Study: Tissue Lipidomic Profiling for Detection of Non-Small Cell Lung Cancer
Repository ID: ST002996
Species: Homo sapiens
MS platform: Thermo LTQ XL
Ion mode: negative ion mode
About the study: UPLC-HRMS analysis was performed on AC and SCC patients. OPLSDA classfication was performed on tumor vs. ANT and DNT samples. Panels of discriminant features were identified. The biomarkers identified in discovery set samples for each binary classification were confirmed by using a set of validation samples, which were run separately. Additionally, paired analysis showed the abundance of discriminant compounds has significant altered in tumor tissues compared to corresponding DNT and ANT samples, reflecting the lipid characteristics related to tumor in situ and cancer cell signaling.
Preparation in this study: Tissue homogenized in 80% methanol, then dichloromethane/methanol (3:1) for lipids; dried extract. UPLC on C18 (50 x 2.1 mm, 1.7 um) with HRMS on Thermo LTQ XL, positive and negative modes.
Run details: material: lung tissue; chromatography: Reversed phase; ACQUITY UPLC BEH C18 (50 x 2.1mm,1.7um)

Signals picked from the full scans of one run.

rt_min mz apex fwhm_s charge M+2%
0.50 299.918 7.4e5 13 - -
0.50 373.812 7.2e5 9 - -
0.50 264.934 7.1e5 16 - -
0.50 226.815 7.1e5 9 - -
0.50 296.800 6.6e5 9 - -
0.50 101.023 6.6e5 13 - -
0.50 110.897 6.5e5 13 - -
0.50 250.948 6.4e5 11 - -
0.50 375.809 6.1e5 7 - -
0.50 220.082 5.9e5 13 - -
0.50 206.000 5.7e5 14 - -
0.50 285.942 5.7e5 11 - -
0.50 160.914 5.6e5 9 - -
0.54 146.982 1.0e7 13 - -
0.54 201.056 4.0e6 12 - -
0.54 148.979 3.6e6 11 - -
0.54 230.064 3.3e6 12 1 -
0.54 310.114 2.8e6 11 1 -
0.54 111.018 1.8e6 18 - -
0.54 131.011 1.7e6 11 - -
0.54 241.960 1.4e6 14 - -
0.54 487.194 1.2e6 13 - -
0.54 431.140 9.9e5 12 - -
0.54 200.060 9.8e5 12 - -
0.54 240.048 9.1e5 12 - -
0.54 189.056 8.3e5 20 - -
0.54 108.900 8.2e5 13 - -
0.54 240.972 7.9e5 11 - -
0.54 197.939 7.4e5 9 - -
0.54 192.989 7.3e5 11 - -
0.54 312.864 6.7e5 13 - -
0.54 302.835 6.4e5 13 - -
0.54 369.155 5.5e5 14 - -
0.57 201.037 4.1e7 11 1 1
0.57 157.010 1.5e7 14 1 -
0.57 353.160 4.1e6 13 1 -
0.57 236.020 3.6e6 12 - -
0.57 102.955 2.3e6 14 - -
0.57 257.075 1.6e6 11 - -
0.57 164.070 1.6e6 16 - -
